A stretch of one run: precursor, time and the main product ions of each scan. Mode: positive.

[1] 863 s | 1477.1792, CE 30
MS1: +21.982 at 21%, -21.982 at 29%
m/z (Th)	relative abundance (%)
159.865	26.8
184.074	100.0
195.549	26.1
263.370	29.4
282.647	26.9

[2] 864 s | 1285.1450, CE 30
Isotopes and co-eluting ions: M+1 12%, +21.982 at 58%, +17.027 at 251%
m/z (Th)	relative abundance (%)
173.080	100.0
174.651	54.6
373.627	61.5
458.951	59.4

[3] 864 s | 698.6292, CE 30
m/z (Th)	relative abundance (%)
385.281	100.0
503.164	90.1

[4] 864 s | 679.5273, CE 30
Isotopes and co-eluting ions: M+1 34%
m/z (Th)	relative abundance (%)
495.268	100.0
551.330	81.7
607.397	60.0
663.454	42.7

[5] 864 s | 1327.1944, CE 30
m/z (Th)	relative abundance (%)
237.422	86.8
403.611	100.0
495.299	78.8
916.946	92.7

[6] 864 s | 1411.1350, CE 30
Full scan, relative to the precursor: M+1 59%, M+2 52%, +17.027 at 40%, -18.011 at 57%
m/z (Th)	relative abundance (%)
629.551	100.0
764.300	38.5
1227.455	35.5
1326.868	46.5

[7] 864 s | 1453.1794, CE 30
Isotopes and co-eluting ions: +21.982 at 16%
m/z (Th)	relative abundance (%)
184.074	100.0
369.455	66.8
582.387	69.6
1165.108	85.1

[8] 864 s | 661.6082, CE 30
m/z (Th)	relative abundance (%)
83.010	46.9
113.060	76.5
114.063	63.2
159.824	45.8
340.293	100.0
341.295	92.4
342.299	61.8

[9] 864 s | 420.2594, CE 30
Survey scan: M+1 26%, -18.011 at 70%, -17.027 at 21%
m/z (Th)	relative abundance (%)
50.597	92.5
69.454	81.1
70.193	100.0
79.259	85.0
100.409	90.5
106.206	91.0
139.841	85.1
152.741	85.4
175.336	91.7
303.706	97.3
359.573	91.3
417.930	93.8

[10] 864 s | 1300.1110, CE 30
m/z (Th)	relative abundance (%)
173.081	100.0
174.085	15.5
178.864	7.7
745.246	6.8
931.376	6.7
950.970	7.2

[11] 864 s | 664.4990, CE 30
m/z (Th)	relative abundance (%)
383.143	4.0
384.147	3.7
439.203	18.8
440.205	25.7
495.266	45.8
495.358	2.5
496.269	100.0
497.276	6.1
551.329	19.0
552.170	2.7
552.331	63.1
553.348	2.8
604.539	9.5
608.394	31.4

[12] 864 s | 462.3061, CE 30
m/z (Th)	relative abundance (%)
65.110	49.0
65.272	44.6
76.631	52.2
83.055	43.7
88.112	100.0
102.128	75.3

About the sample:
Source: Caenorhabditis elegans
Instrument: Thermo Orbitrap ID-X Tribrid
Study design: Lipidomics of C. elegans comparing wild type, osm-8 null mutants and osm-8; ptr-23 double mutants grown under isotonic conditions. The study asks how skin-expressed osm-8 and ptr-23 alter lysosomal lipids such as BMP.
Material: whole worms (day 1 adults)
Time: day 1 adult
Method: positive mode lipidomics, C18
Medium: NGM plates with OP50, 51 mM NaCl
Genotype: wild type
Title: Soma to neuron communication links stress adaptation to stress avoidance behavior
